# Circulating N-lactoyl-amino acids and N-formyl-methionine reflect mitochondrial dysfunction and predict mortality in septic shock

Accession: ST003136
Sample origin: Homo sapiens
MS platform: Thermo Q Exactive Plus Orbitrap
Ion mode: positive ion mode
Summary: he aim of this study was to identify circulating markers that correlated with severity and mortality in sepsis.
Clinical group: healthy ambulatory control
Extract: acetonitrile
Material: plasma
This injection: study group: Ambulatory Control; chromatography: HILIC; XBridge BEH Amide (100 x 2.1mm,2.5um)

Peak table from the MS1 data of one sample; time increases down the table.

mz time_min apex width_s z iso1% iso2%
339.038 10.44 1.1e5 183 - - -
361.019 10.44 5.9e4 165 - - -
236.899 10.44 4.9e4 207 - - -
147.076 10.53 3.3e5 136 - - -
156.077 10.60 5.2e5 22 - - -
147.113 10.60 4.3e5 5 - - -
298.903 10.60 4.4e4 248 - - -
234.918 10.60 3.5e4 195 - - -
142.948 10.80 6.2e5 19 - - -
147.113 10.80 4.5e5 73 - - -
242.907 10.80 7.8e4 194 - - -
261.088 10.82 3.2e4 67 - - -
142.948 10.95 5.9e5 15 - - -
142.948 11.15 6.3e5 11 - - -
124.938 11.15 3.5e4 203 - - -
156.077 11.19 4.6e5 67 - - -
340.884 11.21 4.6e4 197 - - -
114.066 11.37 1.3e5 37 - - -
88.076 11.39 6.7e5 78 - - -
220.925 11.41 2.7e5 236 - - -
300.892 11.52 7.0e4 199 - - -
114.066 11.70 1.3e5 11 - - -
168.096 11.70 3.7e4 496 - - -
114.066 11.76 1.2e5 7 - - -
142.948 11.79 6.0e5 22 - - -
114.066 11.90 1.2e5 15 - - -
156.077 12.14 3.3e5 12 - - -
114.066 12.25 1.2e5 12 - - -
188.176 12.25 3.1e4 48 - - -
114.066 12.34 1.2e5 8 - - -
142.948 12.45 4.5e5 58 - - -
114.066 12.45 1.2e5 5 - - -
88.076 12.51 6.9e5 54 - - -
192.050 12.51 3.3e4 338 - - -
276.921 12.54 4.8e4 190 - - -
114.066 12.62 1.2e5 22 - - -
214.032 12.69 1.1e5 166 - - -
127.075 12.82 3.0e4 15 - - -
185.092 12.89 2.8e4 256 - - -
89.035 12.91 9.1e4 416 - - -
